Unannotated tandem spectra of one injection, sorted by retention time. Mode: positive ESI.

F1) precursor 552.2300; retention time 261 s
529.2150 / 100
413.2368 / 29
530.2181 / 23
431.2536 / 21
511.2035 / 21
395.2279 / 16
493.1978 / 14
531.2168 / 14
414.2392 / 8
552.2383 / 5
432.2531 / 5
396.2200 / 5
512.2014 / 5
494.1877 / 4

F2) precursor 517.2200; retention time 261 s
142.9390 / 100
517.2231 / 42
162.1139 / 17
399.3251 / 12
357.2947 / 12
160.9492 / 11
159.1152 / 9
249.0909 / 7
313.2726 / 7
448.9943 / 6
254.1942 / 5
187.1346 / 5
248.9862 / 5
355.1484 / 5

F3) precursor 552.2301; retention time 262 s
529.2126 / 100
413.2387 / 56
511.2032 / 40
493.1908 / 30
431.2487 / 28
530.2174 / 21
512.2034 / 20
414.2415 / 17
531.2154 / 17
432.2500 / 12
395.2245 / 9
529.1352 / 9
449.2540 / 9
396.2281 / 8

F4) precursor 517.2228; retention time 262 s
142.9391 / 100
517.2200 / 56
160.9486 / 15
162.1129 / 15
175.1509 / 10
109.0975 / 8
515.2977 / 8
316.1844 / 8
133.0141 / 7
515.0806 / 7
141.0353 / 7
143.0133 / 7
437.4365 / 7
479.2742 / 7

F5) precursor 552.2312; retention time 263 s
529.2170 / 100
413.2364 / 55
431.2473 / 37
511.2078 / 31
530.2162 / 26
395.2272 / 23
493.1899 / 21
529.1667 / 13
414.2389 / 13
531.2108 / 11
512.2073 / 10
552.2289 / 8
415.2412 / 7
494.1924 / 5

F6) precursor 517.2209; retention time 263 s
142.9389 / 100
517.2194 / 50
144.9472 / 13
399.3275 / 11
357.2746 / 10
162.1145 / 8
99.0107 / 8
454.4251 / 7
161.0624 / 7
290.1525 / 7
291.1689 / 7
436.1119 / 7
160.9536 / 6
186.1091 / 6

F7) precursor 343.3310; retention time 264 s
343.3338 / 100
325.3239 / 49
308.2954 / 49
227.1250 / 16
325.2984 / 14
233.8499 / 12
309.2949 / 12
326.3304 / 12
308.6647 / 11
339.1186 / 11
203.1832 / 10
231.1152 / 10
283.1437 / 10
85.0345 / 10

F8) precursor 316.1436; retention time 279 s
180.1021 / 100
303.1706 / 49
149.0584 / 42
240.0580 / 23
124.0771 / 21
222.0395 / 20
255.1589 / 19
258.0639 / 19
149.0258 / 19
166.0883 / 16
244.9661 / 11
224.0591 / 10
150.0630 / 10
260.1791 / 10

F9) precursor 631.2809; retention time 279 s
631.2813 / 100
365.1384 / 40
347.1298 / 31
329.1169 / 20
204.0275 / 19
366.1414 / 15
508.2105 / 15
377.1359 / 13
359.1535 / 10
452.1802 / 9
224.0652 / 8
388.1516 / 8
180.1035 / 7
507.1851 / 7

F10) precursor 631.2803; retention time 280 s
631.2823 / 100
347.1279 / 59
365.1414 / 37
329.1142 / 21
452.1892 / 21
180.1004 / 20
236.0610 / 14
366.1386 / 14
508.2207 / 14
506.1916 / 13
399.1185 / 10
299.1068 / 9
207.0068 / 8
240.0489 / 8

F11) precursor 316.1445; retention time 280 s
180.1016 / 100
303.1695 / 24
222.0435 / 16
240.0519 / 14
258.0636 / 13
149.0606 / 12
196.0650 / 10
204.0308 / 9
316.1412 / 8
124.0772 / 6
166.0880 / 6
138.0876 / 6
297.1917 / 5
134.0334 / 5

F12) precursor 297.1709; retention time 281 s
166.0848 / 100
180.1003 / 77
154.0730 / 43
131.0724 / 42
125.0827 / 34
126.0929 / 31
164.0679 / 31
235.1293 / 27
172.0858 / 21
167.0900 / 17
85.0269 / 16
124.0756 / 16
110.0584 / 16
291.1681 / 14

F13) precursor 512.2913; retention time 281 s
316.1433 / 100
180.1024 / 42
365.1385 / 40
303.1672 / 31
347.1260 / 19
329.1221 / 19
467.2678 / 13
357.2752 / 13
162.1115 / 12
317.1519 / 12
304.1729 / 11
316.1048 / 11
432.2558 / 10
240.0521 / 9

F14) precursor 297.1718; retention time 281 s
166.0844 / 100
235.1305 / 51
154.0748 / 50
126.0906 / 37
180.0993 / 37
172.0836 / 25
131.0729 / 25
110.0589 / 14
125.0830 / 12
148.0755 / 12
124.0774 / 11
167.0882 / 11
271.1461 / 11
213.1171 / 11

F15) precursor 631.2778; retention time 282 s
631.2783 / 100
347.1325 / 75
365.1363 / 34
508.2094 / 20
222.0451 / 19
506.2024 / 17
452.1805 / 15
432.2520 / 13
508.1658 / 13
223.0514 / 12
378.1394 / 12
359.1327 / 12
480.2213 / 12
366.1394 / 12

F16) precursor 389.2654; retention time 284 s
389.2695 / 100
374.3152 / 17
387.3040 / 16
353.2376 / 14
276.2373 / 11
175.1130 / 11
180.1000 / 9
187.1526 / 9
387.1904 / 8
108.0340 / 8
385.2219 / 8
126.0212 / 8
141.0004 / 8
331.1695 / 8

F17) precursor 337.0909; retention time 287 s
180.1051 / 100
303.1698 / 47
229.9221 / 42
121.0873 / 41
167.0376 / 41
149.0415 / 36
219.0341 / 36
191.0953 / 32
268.0597 / 32
217.0060 / 29
115.0572 / 28
224.0612 / 27
242.1345 / 27
305.1875 / 27

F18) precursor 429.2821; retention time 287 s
429.2833 / 100
378.1624 / 15
427.3422 / 14
158.8898 / 11
75.0430 / 10
353.9603 / 10
407.0549 / 10
130.0485 / 9
193.9835 / 9
280.0733 / 9
332.1492 / 9
195.9558 / 9
362.9455 / 9
398.0053 / 9

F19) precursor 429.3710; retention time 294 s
429.3694 / 100
411.3565 / 30
130.0873 / 18
84.0805 / 14
147.1150 / 10
129.0976 / 6
413.3105 / 6
412.2483 / 5
409.0165 / 4
413.8979 / 4
233.1286 / 4
189.1746 / 3
412.3664 / 3
168.9486 / 3

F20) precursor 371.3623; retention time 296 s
371.3669 / 100
353.3581 / 63
336.3274 / 34
369.1951 / 24
149.1294 / 13
336.2959 / 11
247.9348 / 11
93.0683 / 11
307.9906 / 11
325.0458 / 11
337.3261 / 11
245.0991 / 10
77.0070 / 9
245.9376 / 9

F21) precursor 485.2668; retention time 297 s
162.1140 / 100
485.2668 / 14
162.0922 / 13
465.2350 / 11
428.2210 / 9
241.1370 / 8
420.8028 / 8
483.2861 / 8
470.2765 / 7
464.2419 / 7
483.2435 / 7
289.1394 / 7
324.9876 / 7
451.4658 / 7

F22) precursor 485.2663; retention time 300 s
162.1103 / 100
485.2688 / 34
163.1197 / 11
85.0296 / 10
437.4498 / 8
142.9502 / 7
425.1671 / 7
428.2142 / 6
93.0693 / 6
366.1198 / 6
464.2373 / 6
189.0720 / 5
288.9774 / 5
163.8995 / 5

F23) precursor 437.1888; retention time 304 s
437.1936 / 100
297.0683 / 10
110.0693 / 9
435.2603 / 8
357.0991 / 7
161.0143 / 6
420.3242 / 6
385.0789 / 5
401.3739 / 5
182.0695 / 5
303.8070 / 5
257.8637 / 4
371.2010 / 4
435.3044 / 4

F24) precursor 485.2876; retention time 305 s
162.1120 / 100
163.1148 / 13
85.0270 / 12
342.1787 / 11
426.1964 / 10
482.3775 / 7
442.3925 / 6
175.1382 / 6
428.2115 / 6
270.9824 / 6
483.2003 / 5
182.0643 / 5
441.5195 / 5
149.0454 / 5

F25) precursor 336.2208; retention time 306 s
126.0226 / 100
284.1249 / 21
311.0956 / 21
309.8985 / 16
313.0368 / 16
274.8852 / 16
329.1998 / 16
277.0652 / 15
214.9417 / 15
237.1492 / 15
240.0535 / 15
283.1053 / 14
285.0747 / 14
288.9520 / 14

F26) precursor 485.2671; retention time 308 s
162.1118 / 100
485.2604 / 22
426.1973 / 11
163.1231 / 7
428.1993 / 6
278.9480 / 5
384.1656 / 5
260.0532 / 5
262.0675 / 5
288.9167 / 5
432.5167 / 5
466.1475 / 4
220.9927 / 4
406.9620 / 4

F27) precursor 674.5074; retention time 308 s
291.2072 / 100
674.5163 / 81
565.0760 / 79
164.0581 / 62
551.8118 / 59
447.9955 / 55
528.0142 / 55
375.0579 / 53
642.2631 / 53
162.1073 / 52
632.9483 / 52
588.1904 / 50
444.2323 / 48
423.0783 / 47

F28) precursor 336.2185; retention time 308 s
126.0220 / 100
136.0126 / 31
336.2181 / 29
316.1502 / 24
332.1779 / 23
225.9479 / 22
250.9492 / 22
252.0512 / 21
127.0345 / 21
154.9413 / 21
332.0205 / 19
257.9470 / 18
236.1310 / 17
124.0749 / 16

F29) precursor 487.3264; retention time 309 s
162.1123 / 100
487.3228 / 48
485.2716 / 23
163.1138 / 10
426.1967 / 9
136.9214 / 6
287.1435 / 6
231.1737 / 5
240.0697 / 5
455.0014 / 5
484.2491 / 5
85.0283 / 5
138.9205 / 5
145.0468 / 5

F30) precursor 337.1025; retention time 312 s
337.1025 / 100
126.0221 / 15
335.2073 / 6
296.7125 / 5
86.0955 / 4
171.1134 / 4
300.1185 / 4
249.1162 / 4
290.2095 / 4
275.1722 / 3
333.2112 / 3
127.0236 / 3
198.1440 / 3
317.1072 / 3

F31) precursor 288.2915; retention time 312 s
270.2814 / 100
271.2849 / 16
252.2670 / 15
268.2608 / 13
97.1021 / 10
272.2885 / 10
95.0835 / 10
172.9932 / 10
113.0480 / 10
251.2845 / 10
183.8141 / 9
199.0684 / 9
249.0359 / 9
122.0256 / 8

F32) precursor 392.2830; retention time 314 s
392.2774 / 100
85.0275 / 21
348.2287 / 11
390.2772 / 11
181.0014 / 10
306.2479 / 10
333.1954 / 10
373.2159 / 10
157.1114 / 9
209.9580 / 9
278.1665 / 9
208.9865 / 8
209.0828 / 8
257.1661 / 8

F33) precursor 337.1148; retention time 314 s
126.0206 / 100
315.2909 / 41
173.1312 / 38
302.1215 / 38
120.9840 / 37
251.1666 / 32
80.9483 / 31
334.0768 / 31
261.0676 / 29
328.1917 / 29
317.0296 / 27
330.9379 / 26
335.2288 / 26
175.1068 / 25

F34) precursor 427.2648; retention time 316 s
285.2431 / 100
254.2498 / 24
286.2448 / 22
408.2542 / 18
427.2653 / 7
155.0121 / 6
85.1019 / 6
216.0654 / 5
365.2087 / 5
409.2560 / 5
217.0693 / 5
255.2634 / 4
339.3849 / 4
339.6720 / 4

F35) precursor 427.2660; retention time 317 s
285.2437 / 100
408.2569 / 11
427.2622 / 11
286.2480 / 11
285.2005 / 8
254.2518 / 7
216.0655 / 7
255.2565 / 6
142.0273 / 6
409.2688 / 5
155.0136 / 5
211.2147 / 4
287.2082 / 4
323.8610 / 4

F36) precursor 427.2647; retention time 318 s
285.2410 / 100
286.2447 / 19
408.2483 / 15
365.2080 / 11
254.2440 / 10
287.2473 / 7
198.0579 / 6
212.2074 / 5
257.1515 / 5
339.0478 / 5
255.2484 / 4
367.2065 / 4
199.0208 / 4
211.1950 / 4

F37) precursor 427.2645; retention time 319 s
285.2426 / 100
408.2481 / 29
427.2685 / 19
286.2451 / 11
254.2474 / 9
285.0405 / 6
409.2610 / 6
229.2159 / 6
156.0178 / 6
268.3217 / 5
299.9338 / 5
147.0801 / 5
177.0120 / 5
190.1958 / 4

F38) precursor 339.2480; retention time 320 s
337.1038 / 100
339.2529 / 50
247.1237 / 15
337.1979 / 8
337.2373 / 8
299.1289 / 8
325.3114 / 7
128.0145 / 7
191.1826 / 7
280.2648 / 7
295.9498 / 7
247.0868 / 7
294.0955 / 7
316.1364 / 7

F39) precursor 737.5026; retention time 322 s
737.5046 / 100
300.2943 / 10
615.7404 / 9
612.6248 / 8
184.0708 / 8
610.4130 / 7
639.0474 / 7
327.1877 / 7
367.2521 / 7
512.1134 / 6
383.2090 / 6
661.0223 / 5
125.0594 / 5
436.2054 / 5

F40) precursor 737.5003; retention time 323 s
737.5026 / 100
184.0741 / 10
300.2997 / 4
663.0009 / 3
260.9727 / 3
288.0846 / 3
175.1322 / 3
303.1753 / 3
677.3453 / 3
360.2389 / 3
556.1992 / 3
734.4878 / 3
147.0651 / 2
322.9175 / 2

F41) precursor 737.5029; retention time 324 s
737.5037 / 100
184.0792 / 5
117.0877 / 4
735.5647 / 3
175.1306 / 2
435.0504 / 2
734.5573 / 2
565.9722 / 2
174.8832 / 2
186.9392 / 2
226.8884 / 2
420.7947 / 2
560.7979 / 2
455.1721 / 2

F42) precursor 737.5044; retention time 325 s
737.5020 / 100
184.0737 / 4
391.0367 / 2
645.3711 / 2
104.1057 / 2
406.9591 / 2
429.2006 / 2
137.1226 / 2
223.9404 / 2
559.4164 / 2
633.5446 / 2
733.5424 / 2
554.3085 / 1
468.8961 / 1

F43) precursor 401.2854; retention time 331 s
401.2882 / 100
399.3154 / 12
382.0368 / 10
335.8905 / 9
395.9822 / 8
362.9848 / 8
377.0154 / 7
399.2110 / 7
186.1702 / 6
99.9857 / 6
131.0819 / 6
397.9868 / 6
152.0150 / 6
377.1699 / 6

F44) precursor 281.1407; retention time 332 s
252.2650 / 100
133.0617 / 53
264.2690 / 49
95.0818 / 46
122.1540 / 43
121.1000 / 39
123.0818 / 37
281.1418 / 33
210.2253 / 32
94.0716 / 31
149.0157 / 30
95.0470 / 29
172.9593 / 28
221.2243 / 28

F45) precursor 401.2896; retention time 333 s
401.2883 / 100
347.1438 / 11
399.3596 / 11
167.1121 / 8
297.2611 / 8
399.3167 / 7
301.0053 / 7
151.9756 / 7
346.1523 / 7
82.0730 / 7
332.0485 / 7
189.0986 / 6
91.0543 / 6
272.0074 / 6

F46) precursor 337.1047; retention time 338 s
337.1039 / 100
335.1366 / 8
249.1555 / 5
320.1631 / 5
304.2207 / 5
322.3103 / 5
125.0620 / 5
296.2029 / 5
332.2322 / 5
84.0790 / 4
133.0835 / 4
293.1682 / 4
112.0755 / 4
179.0676 / 4

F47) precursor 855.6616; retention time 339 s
583.4260 / 100
329.2004 / 44
311.1899 / 42
584.4295 / 37
347.2110 / 31
293.1792 / 9
585.4319 / 8
330.2034 / 8
317.2072 / 7
312.1932 / 6
348.2156 / 6

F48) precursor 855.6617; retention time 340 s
583.4258 / 100
329.2007 / 40
584.4290 / 38
311.1900 / 32
347.2113 / 28
317.2076 / 7
293.1796 / 7
585.4314 / 7
312.1946 / 7
330.2041 / 6
348.2156 / 5

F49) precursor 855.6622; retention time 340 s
583.4255 / 100
584.4279 / 33
329.1998 / 30
311.1898 / 26
347.2109 / 24
585.4261 / 7
312.1945 / 6
330.2056 / 5
293.1805 / 4
348.2145 / 4

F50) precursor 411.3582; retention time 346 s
411.3604 / 100
409.3404 / 16
129.0988 / 16
409.2734 / 11
147.1156 / 9
381.2872 / 8
247.2368 / 8
130.0864 / 8
84.0792 / 7
133.0843 / 7
293.1795 / 7
243.0499 / 6
114.0640 / 6
355.0927 / 6

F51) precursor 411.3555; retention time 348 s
411.3577 / 100
130.0842 / 22
129.1043 / 20
84.0801 / 12
408.7626 / 8
358.0045 / 8
387.7478 / 7
337.3347 / 6
409.3400 / 6
156.1432 / 6
262.9739 / 6
397.3105 / 5
147.1055 / 5
409.2897 / 5

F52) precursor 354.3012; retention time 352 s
336.3230 / 100
298.8777 / 29
86.0979 / 24
195.1402 / 24
308.1858 / 24
354.2982 / 23
277.2136 / 22
265.2533 / 20
136.1172 / 19
161.1316 / 18
318.9452 / 18
279.2423 / 18
176.9448 / 17
292.9152 / 16

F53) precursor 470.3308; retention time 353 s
470.3280 / 100
428.2206 / 9
411.2448 / 7
326.2812 / 6
429.2201 / 6
85.0288 / 5
467.3638 / 4
317.0127 / 4
157.0520 / 4
389.2949 / 4
123.0459 / 4
80.0552 / 4
131.0889 / 4
213.0270 / 4

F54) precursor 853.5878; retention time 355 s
853.5908 / 100
740.9971 / 5
462.2097 / 5
599.1068 / 5
144.0592 / 4
250.9743 / 4
386.8647 / 4
471.8648 / 4
791.4941 / 4
437.2091 / 4
595.9843 / 4
159.0163 / 4
167.9802 / 4
216.9638 / 4

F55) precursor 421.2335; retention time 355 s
421.2356 / 100
321.1413 / 17
85.0273 / 17
110.0710 / 14
419.1749 / 11
322.1449 / 7
359.6692 / 7
178.0598 / 6
405.2710 / 6
337.2065 / 5
131.0341 / 5
252.2690 / 5
89.0582 / 5
158.9328 / 5

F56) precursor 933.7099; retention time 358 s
355.2145 / 100
635.4556 / 98
636.4598 / 58
337.2055 / 47
356.2190 / 18
338.2130 / 14
319.1943 / 13
637.4628 / 11
261.0989 / 9
373.2270 / 9
343.2189 / 7
357.2120 / 3
374.2300 / 3
636.3398 / 3

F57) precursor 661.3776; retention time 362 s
661.3763 / 100
229.1422 / 24
619.5463 / 13
499.3226 / 13
659.4383 / 12
522.5302 / 10
551.5903 / 10
197.0928 / 9
522.4846 / 8
516.1978 / 8
365.3034 / 8
160.0921 / 7
224.1079 / 7
321.1062 / 7

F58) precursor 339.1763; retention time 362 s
337.1044 / 100
339.1751 / 12
86.0973 / 11
282.8139 / 9
192.8885 / 8
186.0941 / 7
286.9533 / 7
337.0474 / 7
321.1503 / 7
308.0098 / 6
161.0144 / 6
337.1977 / 6
213.0131 / 6
319.1985 / 6

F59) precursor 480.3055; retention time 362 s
339.2923 / 100
340.2960 / 27
434.2431 / 13
337.2838 / 12
299.2554 / 10
339.2336 / 10
149.1300 / 10
478.2805 / 10
167.0449 / 8
312.1202 / 8
330.2049 / 7
338.2833 / 7
193.0269 / 7
93.0544 / 7

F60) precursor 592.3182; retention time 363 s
301.1565 / 100
180.1031 / 29
303.1673 / 28
299.1438 / 9
302.1533 / 7
257.1631 / 7
468.2406 / 6
466.2242 / 6
343.1608 / 5
467.2271 / 5
124.0750 / 5
186.0720 / 5
93.8750 / 5
273.1606 / 5

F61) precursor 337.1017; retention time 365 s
337.1035 / 100
291.1210 / 12
271.1003 / 9
275.1521 / 8
314.1395 / 8
334.1854 / 7
275.0772 / 6
293.0595 / 6
80.9457 / 6
236.1820 / 6
267.0778 / 5
273.1104 / 5
163.0739 / 5
213.1604 / 5

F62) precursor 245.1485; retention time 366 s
245.1469 / 100
185.1769 / 8
213.1469 / 7
85.0274 / 7
203.1889 / 7
86.9919 / 6
118.9227 / 6
161.0234 / 6
109.0673 / 6
172.9555 / 6
157.0960 / 5
136.9226 / 5
154.9430 / 4
243.2684 / 4

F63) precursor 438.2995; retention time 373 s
438.3004 / 100
266.2824 / 33
299.2599 / 12
267.2894 / 10
395.2533 / 9
181.9947 / 7
406.1530 / 7
366.2766 / 6
284.2957 / 6
250.0506 / 6
385.4473 / 5
129.1012 / 5
337.1966 / 5
358.1787 / 5

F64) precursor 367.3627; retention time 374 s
367.3662 / 100
123.1154 / 17
93.0685 / 15
365.1404 / 14
132.0123 / 13
97.1005 / 11
365.3130 / 11
344.7169 / 10
365.0967 / 10
275.1526 / 10
210.1884 / 8
308.2586 / 8
86.0964 / 8
171.1125 / 8

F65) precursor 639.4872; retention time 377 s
339.2215 / 100
639.4881 / 78
357.2307 / 74
375.2425 / 37
321.2117 / 21
358.2330 / 17
340.2263 / 17
337.1038 / 7
322.2108 / 5
376.2427 / 5
345.2360 / 3
359.2411 / 3
357.1744 / 3
377.2432 / 3

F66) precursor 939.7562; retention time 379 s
639.4890 / 100
357.2326 / 49
339.2218 / 46
640.4928 / 38
375.2428 / 22
321.2114 / 11
641.4952 / 10
358.2362 / 9
340.2249 / 9
345.2382 / 5
376.2469 / 4
322.2150 / 2

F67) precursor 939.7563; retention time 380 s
639.4888 / 100
357.2321 / 45
339.2214 / 39
640.4929 / 37
375.2428 / 20
345.2384 / 16
321.2117 / 9
358.2354 / 8
641.4937 / 8
340.2247 / 7
376.2462 / 3

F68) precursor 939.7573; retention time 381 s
639.4891 / 100
640.4923 / 38
357.2318 / 36
339.2213 / 30
345.2386 / 17
375.2426 / 15
641.4950 / 9
321.2102 / 8
340.2253 / 7
358.2367 / 6
376.2462 / 3
645.5011 / 3

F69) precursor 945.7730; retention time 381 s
345.2380 / 100
346.2415 / 20
645.5067 / 18
646.5095 / 8
640.4910 / 8
641.4955 / 7
357.2310 / 4
340.2247 / 4
339.2217 / 4
642.4941 / 3
643.4832 / 3
358.2355 / 3
639.4900 / 2
647.5150 / 2

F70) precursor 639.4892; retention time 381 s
339.2214 / 100
357.2322 / 89
639.4896 / 79
375.2430 / 39
340.2243 / 28
321.2108 / 21
358.2350 / 18
376.2472 / 9
337.1031 / 5
341.2296 / 4
322.2173 / 3
377.2452 / 2
398.2611 / 2
357.1713 / 2

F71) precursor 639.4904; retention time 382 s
639.4907 / 100
339.2212 / 82
357.2317 / 76
375.2399 / 31
321.2110 / 17
358.2365 / 16
340.2256 / 13
376.2414 / 5
337.1089 / 3
357.1841 / 3
322.2152 / 3
341.2335 / 2
337.1623 / 2
343.2184 / 2

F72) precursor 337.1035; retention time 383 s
337.1049 / 100
335.2151 / 2
316.1206 / 2
329.1804 / 2
267.1594 / 2
85.0292 / 2
152.0985 / 2
247.1314 / 2
335.2501 / 1
168.9595 / 1
290.1036 / 1
151.0967 / 1
93.0691 / 1
169.0835 / 1

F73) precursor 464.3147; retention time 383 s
464.3195 / 100
292.3026 / 51
293.3048 / 16
325.2840 / 14
462.2875 / 13
310.3260 / 12
327.2898 / 11
142.0329 / 11
95.0834 / 11
296.3004 / 11
143.0852 / 10
315.1816 / 10
98.9836 / 10
226.0997 / 10

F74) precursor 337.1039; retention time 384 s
337.1063 / 100
316.2321 / 3
229.1246 / 3
221.1586 / 3
255.0711 / 3
335.2571 / 2
335.3445 / 2
263.0252 / 2
333.1520 / 2
335.2238 / 2
187.0451 / 2
159.0755 / 2
165.1361 / 2
181.0838 / 2

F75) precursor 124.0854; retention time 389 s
124.0862 / 100
79.0558 / 8

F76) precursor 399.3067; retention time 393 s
85.0271 / 100
399.3096 / 68
369.0229 / 9
342.2767 / 9
339.2202 / 8
144.1044 / 8
239.2314 / 8
83.0863 / 7
383.3246 / 7
193.1046 / 6
125.1333 / 6
248.0171 / 6
260.8658 / 6
165.8240 / 5

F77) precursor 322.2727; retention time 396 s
322.2708 / 100
245.2384 / 4
280.9725 / 4
129.0949 / 3
194.0793 / 3
255.0733 / 3
161.1375 / 3
188.9714 / 3
149.1337 / 3
162.9228 / 3
189.1631 / 3
209.0914 / 2
320.1873 / 2
161.0159 / 2

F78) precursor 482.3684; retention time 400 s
482.3683 / 100
341.3035 / 39
480.3332 / 34
339.2924 / 31
125.0030 / 25
162.1123 / 24
184.0678 / 19
104.1054 / 13
340.2892 / 12
419.2519 / 11
440.4380 / 11
163.1166 / 11
479.3670 / 11
421.2872 / 10

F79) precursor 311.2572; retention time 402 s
311.2542 / 100
177.1814 / 12
199.1124 / 12
299.0585 / 11
167.1466 / 11
81.0701 / 10
264.9288 / 8
309.3292 / 8
105.0669 / 8
144.9892 / 8
239.2384 / 8
83.0823 / 7
153.0529 / 7
115.0393 / 6

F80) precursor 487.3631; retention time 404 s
487.3603 / 100
162.1119 / 15
485.2806 / 8
195.1000 / 5
457.5302 / 4
237.0754 / 4
187.0065 / 4
247.7828 / 4
443.2357 / 4
331.1161 / 3
445.2774 / 3
293.1773 / 3
424.2882 / 3
304.9687 / 3

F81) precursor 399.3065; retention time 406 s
399.3091 / 100
231.0778 / 20
341.2685 / 14
85.0262 / 11
230.0125 / 9
95.0887 / 8
175.0155 / 8
198.7753 / 8
265.2051 / 7
364.3350 / 7
116.0650 / 7
123.1178 / 7
388.2210 / 6
84.0803 / 6

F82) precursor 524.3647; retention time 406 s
184.0747 / 100
524.3679 / 41
341.3074 / 17
185.0704 / 12
509.4050 / 7
125.0005 / 6
184.0314 / 6
419.2503 / 5
339.2861 / 5
155.0102 / 5
228.8851 / 5
189.0312 / 4
88.0412 / 4
149.0202 / 4

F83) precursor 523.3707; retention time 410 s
184.0723 / 100
273.1786 / 67
523.3749 / 24
520.2711 / 22
341.3048 / 20
185.0753 / 12
274.1813 / 11
345.1363 / 5
508.4476 / 5
508.2124 / 5
244.2068 / 5
341.2764 / 5
159.1168 / 5
385.2743 / 4

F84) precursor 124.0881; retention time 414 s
124.0863 / 100
84.0532 / 3

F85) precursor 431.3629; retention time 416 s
431.3638 / 100
429.3743 / 13
267.1192 / 11
139.0717 / 11
284.0939 / 11
375.0334 / 9
184.0769 / 9
169.1795 / 9
371.1458 / 9
425.9971 / 9
429.3402 / 9
163.1482 / 8
188.0105 / 8
314.1155 / 8

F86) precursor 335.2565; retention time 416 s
335.2589 / 100
160.1154 / 14
333.2843 / 14
313.2089 / 13
329.0927 / 12

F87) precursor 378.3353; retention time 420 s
378.3367 / 100
166.0874 / 13
133.0867 / 9
195.1134 / 9
105.0019 / 9
311.1780 / 9
211.1108 / 8
116.0690 / 8
137.1306 / 8
357.1900 / 8
315.1513 / 7
93.0709 / 7
205.1925 / 7
326.0427 / 7

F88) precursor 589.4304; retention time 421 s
589.4325 / 100
343.1703 / 11
441.3500 / 7
303.1523 / 5
277.0695 / 5
311.1879 / 5
587.2824 / 5
248.0339 / 5
311.1544 / 5
344.3264 / 4
212.1362 / 4
175.0680 / 4
248.1279 / 4
344.1677 / 4

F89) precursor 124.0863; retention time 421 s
124.0865 / 100
123.0915 / 21
123.1175 / 4
124.0361 / 3

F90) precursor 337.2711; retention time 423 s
337.2698 / 100
335.3437 / 23
125.0255 / 19
198.1965 / 17
265.2556 / 16
335.0526 / 15
322.3155 / 13
181.1191 / 12
175.1108 / 11
240.0627 / 11
335.1667 / 10
180.9381 / 10
184.1646 / 8

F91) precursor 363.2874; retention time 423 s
363.2902 / 100
81.0716 / 10
202.8942 / 8
158.9615 / 8
349.7336 / 7
266.2782 / 6
299.1854 / 6
164.0737 / 6
354.1960 / 6
207.1685 / 5
281.1742 / 5
320.1240 / 5
141.0940 / 5
75.0444 / 5

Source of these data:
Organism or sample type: Homo sapiens
Instrument: impact
Preparation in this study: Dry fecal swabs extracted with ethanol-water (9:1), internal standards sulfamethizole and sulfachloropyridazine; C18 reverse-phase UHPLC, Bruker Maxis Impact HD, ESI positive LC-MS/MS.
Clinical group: healthy
Extract: ethanol-water (9:1)
Time: day 0
Method: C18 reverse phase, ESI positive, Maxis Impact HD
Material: feces
Study: Malawi Legume Study
